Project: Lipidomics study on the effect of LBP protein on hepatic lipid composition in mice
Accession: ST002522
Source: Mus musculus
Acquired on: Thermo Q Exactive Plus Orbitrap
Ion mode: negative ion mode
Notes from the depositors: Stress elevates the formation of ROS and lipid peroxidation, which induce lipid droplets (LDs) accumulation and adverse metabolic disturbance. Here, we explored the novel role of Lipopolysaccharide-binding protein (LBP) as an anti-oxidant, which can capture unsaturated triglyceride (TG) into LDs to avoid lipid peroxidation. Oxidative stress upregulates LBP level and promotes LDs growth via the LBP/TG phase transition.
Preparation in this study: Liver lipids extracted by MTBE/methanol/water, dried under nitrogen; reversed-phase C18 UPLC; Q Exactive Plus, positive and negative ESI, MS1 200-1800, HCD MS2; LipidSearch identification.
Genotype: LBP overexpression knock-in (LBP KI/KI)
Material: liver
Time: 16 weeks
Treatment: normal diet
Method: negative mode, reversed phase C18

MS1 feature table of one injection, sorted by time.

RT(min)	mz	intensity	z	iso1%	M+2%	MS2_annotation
8.44	809.5123	4.1e5	-	-	-
8.47	712.4877	4.0e6	1	41	10
8.47	316.7366	1.1e6	-	-	-
8.47	780.4750	8.0e5	1	41	-
8.47	876.5707	6.8e5	1	58	39	PC 40:7, C48H82NO8P [M+HCOO]-
8.47	318.7349	4.6e5	-	-	-
8.49	762.5034	3.6e6	1	52	12
8.51	830.4910	8.5e5	1	50	19
8.51	773.5293	4.9e5	1	22	-
8.51	774.5002	4.9e5	1	41	-	PE 39:7, C44H74NO8P [M-H]-
8.54	736.4883	3.7e6	1	47	13	PE 36:5, C41H72NO8P [M-H]-
8.54	804.4754	8.2e5	1	47	-
8.54	897.5454	6.6e5	1	49	15	PI 39:5, C48H83O13P [M-H]-
8.54	838.5558	5.2e5	1	53	16	PC 37:5, C45H80NO8P [M+HCOO]-
8.54	872.4623	4.0e5	1	37	-
8.58	800.5405	9.0e6	1	51	13	PC 34:3, C42H78NO8P [M+HCOO]-
8.58	868.5270	2.3e6	1	46	14
8.58	936.5151	1.0e6	1	40	-
8.58	815.5268	6.4e5	1	53	-
8.58	1004.5031	4.1e5	1	53	-
8.61	788.5408	2.4e6	1	53	-	PC 33:2, C41H78NO8P [M+HCOO]-
8.61	847.5295	8.8e5	1	50	-	PI 35:2, C44H81O13P [M-H]-
8.61	856.5278	5.8e5	-	-	-
8.63	1054.5179	5.8e5	1	62	-
8.65	987.5331	8.9e5	1	29	-
8.67	850.5551	1.2e8	1	53	16	PC 38:6, C46H80NO8P [M+HCOO]-
8.67	918.5427	7.6e6	1	53	19	C48H82NNaO12P-
8.67	1656.1119	2.0e6	1	103	62
8.67	212.6388	1.4e6	2	15	-
8.67	212.8896	7.1e5	-	-	-
8.67	980.5127	6.6e5	1	58	24
8.67	212.6453	6.1e5	2	17	-
8.67	1724.0979	5.1e5	1	90	47
8.67	790.5344	4.8e5	1	59	-	C45H77NO8P-
8.70	738.5038	2.6e6	1	38	11	PE 36:4, C41H74NO8P [M-H]-
8.70	840.5271	9.0e5	1	55	41
8.72	909.5454	7.7e6	1	56	17	PI 40:6, C49H83O13P [M-H]-
8.72	986.5305	1.7e6	-	-	-
8.72	712.4878	1.1e6	1	32	10	PE 34:3, C39H72NO8P [M-H]-
8.72	859.5286	8.7e5	1	51	-	PI 36:3, C45H81O13P [M-H]-
8.72	301.5442	4.8e5	-	-	-
8.72	996.4860	4.7e5	1	49	-
8.72	977.5334	4.7e5	1	59	-
8.75	814.5564	7.5e5	-	-	-	PC 35:3, C43H80NO8P [M+HCOO]-
8.79	876.5709	1.6e7	1	56	17	PC 40:7, C48H82NO8P [M+HCOO]-
8.79	944.5586	2.6e6	1	57	19	C50H84NNaO12P-
8.79	1012.5462	9.3e5	1	50	-
8.81	747.5616	1.8e7	1	44	11
8.81	815.5494	3.3e6	1	47	13
8.81	883.5345	1.0e6	1	45	-
8.81	750.5251	8.6e5	1	55	-	C38H76NO8P [M+HCOO]-
8.81	293.1737	4.7e5	1	21	-	C17H25O4-
8.81	866.5423	4.1e5	1	59	28
8.84	737.5327	7.3e5	1	40	-
8.84	505.3480	4.3e5	-	-	-
8.86	265.1460	1.7e6	1	14	-
8.86	750.5006	7.0e5	1	47	-
8.88	834.5244	2.2e7	1	68	23	PS 40:6, C46H78NO10P [M-H]-
8.88	856.5060	3.6e6	1	57	17	C46H76NNaO10P-
8.88	924.4935	2.0e6	1	50	15
8.88	992.4806	7.4e5	1	52	23
8.88	902.5107	7.3e5	-	-	-	C47H78NNaO12P-
8.88	790.5351	5.7e5	1	60	-	C45H78NO8P [M-H]-
8.88	918.4769	5.0e5	1	43	14
8.91	873.5450	8.4e5	1	50	-	PI 37:3, C46H83O13P [M-H]-
8.91	903.5161	8.3e5	1	38	15
8.91	712.4885	8.2e5	1	40	-	PE 34:3, C39H72NO8P [M-H]-
8.91	316.7368	6.8e5	-	-	-
8.93	844.5271	1.4e6	1	51	-
8.95	776.5403	1.4e7	1	47	12
8.95	898.4772	7.5e5	-	-	-
8.95	1021.5201	5.2e5	-	-	-
8.98	830.4909	3.4e6	1	48	-	C44H74NNaO10P-
8.98	953.5317	2.3e6	1	56	-
8.98	231.9297	1.1e6	-	-	-
9.00	762.5032	9.5e7	1	50	14
9.00	1526.0124	1.2e6	1	57	28
9.00	1649.0530	1.1e6	1	110	49
9.00	301.5399	8.3e5	-	-	-
9.02	885.5443	1.8e8	1	53	16
9.02	826.5557	8.6e7	1	50	15
9.02	221.3860	2.2e6	2	17	-
9.02	1544.0589	1.7e6	1	81	50
9.02	1667.0996	1.2e6	1	85	47
9.02	221.6369	1.2e6	-	-	-
9.02	206.6387	9.7e5	-	-	-
9.02	221.3930	9.1e5	-	-	-
9.02	1608.1071	6.4e5	1	93	-
9.02	221.6437	5.1e5	-	-	-
9.02	206.8897	4.8e5	-	-	-
9.02	206.6449	4.5e5	-	-	-
9.04	894.5423	2.3e6	1	54	-
9.04	911.5612	1.5e6	1	60	-	PI 40:5, C49H85O13P [M-H]-
9.04	301.5461	7.4e5	-	-	-
9.09	899.5601	4.4e5	-	-	-	C48H84O13P-
9.11	788.5192	4.4e7	1	52	14
9.11	852.5711	2.4e7	1	53	15	PC 38:5, C46H82NO8P [M+HCOO]-
9.11	856.5064	3.5e6	1	54	17
9.11	920.5587	2.4e6	1	57	-	C48H84NNaO12P-
9.13	815.5017	5.9e5	-	-	-
9.15	747.5140	1.2e7	1	45	12
9.15	832.5059	9.3e5	-	-	-
9.18	861.5447	2.3e7	1	51	15
9.18	810.5241	1.8e7	1	49	14
9.20	792.5266	9.4e5	1	53	68
9.20	1568.0793	4.4e5	1	93	-
9.20	948.4876	4.1e5	1	53	-
9.22	802.5557	2.0e8	1	48	14
9.22	1560.1119	4.9e6	1	98	48
9.22	200.6388	2.3e6	2	12	-
9.22	742.5344	1.2e6	1	49	-
9.22	200.8896	1.1e6	-	-	-
9.22	200.6448	1.1e6	2	16	-
9.22	1628.0992	6.0e5	1	86	51
9.22	200.8956	5.0e5	-	-	-
9.24	870.5426	6.5e6	1	50	14
9.24	932.5144	5.4e5	1	56	-
9.27	938.5313	9.5e5	-	-	-
9.27	1586.1283	7.2e5	1	94	-
9.27	878.5857	6.2e5	-	-	-	PC 40:6, C48H84NO8P [M+HCOO]-
9.27	814.5337	5.7e5	1	61	-	C47H78NO8P [M-H]-
9.29	864.5714	1.3e6	1	52	-	PC 39:6, C47H82NO8P [M+HCOO]-
9.29	744.5590	1.2e6	1	49	-	C41H78NO10-
9.29	749.5768	6.9e5	1	42	-	SM 34:0;O2, C39H81N2O6P [M+HCOO]-
9.31	828.5713	3.2e7	1	51	15
9.31	896.5582	3.0e6	1	52	14
9.31	688.4882	1.9e6	1	38	-
9.31	1496.0604	4.2e5	1	86	-
9.34	738.5035	9.2e7	1	47	12
9.34	1522.0750	8.4e5	1	101	44
9.36	806.4909	7.3e6	1	48	14	C42H74NNaO10P-
9.36	874.4781	1.7e6	1	47	16
9.36	1478.0129	9.8e5	1	96	47	C82H147N2O16P2-
9.36	868.4611	6.5e5	1	48	13
9.36	884.4317	4.7e5	1	51	-
9.36	1499.9960	4.4e5	1	102	-
9.38	786.5245	2.7e6	1	54	-	PS 36:2, C42H78NO10P [M-H]-
9.38	942.4653	4.4e5	1	42	-
9.38	1504.0271	4.1e5	1	93	-
9.40	899.5606	1.0e6	1	50	-
9.43	764.5190	5.6e7	1	47	12
9.43	832.5065	6.2e6	1	55	-
9.43	900.4934	1.7e6	1	59	17
9.43	840.5718	9.7e5	1	54	-
9.43	968.4812	5.2e5	1	42	-
9.43	910.4478	4.6e5	1	66	-
9.43	1530.0451	4.4e5	1	93	-
9.45	911.5608	2.8e6	1	51	18	PI 40:5, C49H85O13P [M-H]-
9.45	773.5293	2.1e6	1	51	13	PG 36:2, C42H79O10P [M-H]-
9.45	894.4761	6.2e5	1	59	-
9.45	848.5395	5.5e5	1	57	-
9.47	887.5604	3.1e7	1	52	16
9.47	852.5712	5.4e6	1	54	-	PC 38:5, C46H82NO8P [M+HCOO]-
9.47	955.5483	1.9e6	1	52	19	C48H85NaO15P-
9.47	920.5585	6.7e5	1	62	-	C48H84NNaO12P-
9.47	790.5318	5.4e5	1	57	-	PE 40:6, C45H78NO8P [M-H]-
9.47	1023.5353	4.4e5	1	47	-
9.52	828.5716	3.0e7	1	50	15
9.52	896.5583	3.5e6	1	47	15
9.52	964.5463	8.9e5	1	54	-	C49H82F3NO12P-
9.54	714.5038	5.5e7	1	44	11
9.54	746.5092	6.1e6	1	50	13
9.56	782.4911	5.7e6	1	46	12
9.56	790.5589	2.0e6	1	43	-
9.56	850.4784	1.6e6	1	48	12
9.56	814.4971	5.7e5	1	48	-
9.56	844.4618	5.1e5	1	55	-
9.59	899.5607	5.9e6	1	55	17	PI 39:4, C48H85O13P [M-H]-
9.59	1452.8495	1.0e6	1	86	39
9.61	854.5867	3.6e6	1	57	15	PC 38:4, C46H84NO8P [M+HCOO]-
9.61	840.5714	3.3e6	1	48	16
9.61	776.5190	2.9e6	1	46	13
9.61	922.5739	6.6e5	1	42	-
9.61	908.5587	4.6e5	1	58	14
9.61	844.5068	4.4e5	1	52	-
9.64	772.5244	1.5e6	-	-	-
9.64	836.5396	8.7e5	1	50	-	PS 40:5, C46H80NO10P [M-H]-
9.64	265.1461	7.8e5	1	16	-
9.64	1426.8341	6.6e5	1	90	36
9.66	740.5195	2.9e7	1	45	12
9.66	808.5069	4.4e6	1	44	-	C42H76NNaO10P-
9.66	812.5400	1.9e6	1	51	16
9.66	876.4937	1.5e6	1	52	14
9.66	944.4807	5.5e5	1	49	16
9.70	568.4915	5.8e5	1	39	-	C34H66NO5-
9.73	812.5780	1.1e6	1	47	-	C44H82NO7P [M+HCOO]-
9.73	1478.8654	5.2e5	1	85	44
9.73	316.9457	4.3e5	-	-	-
9.75	764.5193	6.7e6	1	48	-
9.75	316.7368	8.9e5	-	-	-
9.75	748.5248	7.7e5	1	50	-	C43H75NO7P-
9.75	900.4938	6.7e5	1	46	-
9.77	832.5068	1.4e6	1	52	-
9.77	752.5197	6.4e5	1	55	13	PE 37:4, C42H76NO8P [M-H]-
9.77	824.5406	4.7e5	1	51	-	PS 39:4, C45H80NO10P [M-H]-
9.80	913.5766	1.7e6	1	51	18	PI 40:4, C49H87O13P [M-H]-
9.80	838.5923	9.3e5	1	49	12	C46H84NO7P [M+HCOO]-
9.82	816.5720	4.9e6	1	45	13	PC 35:2, C43H82NO8P [M+HCOO]-
9.82	955.5484	1.1e6	1	51	15	C48H85NaO15P-
9.82	884.5591	9.5e5	-	-	-	C45H84NNaO12P-
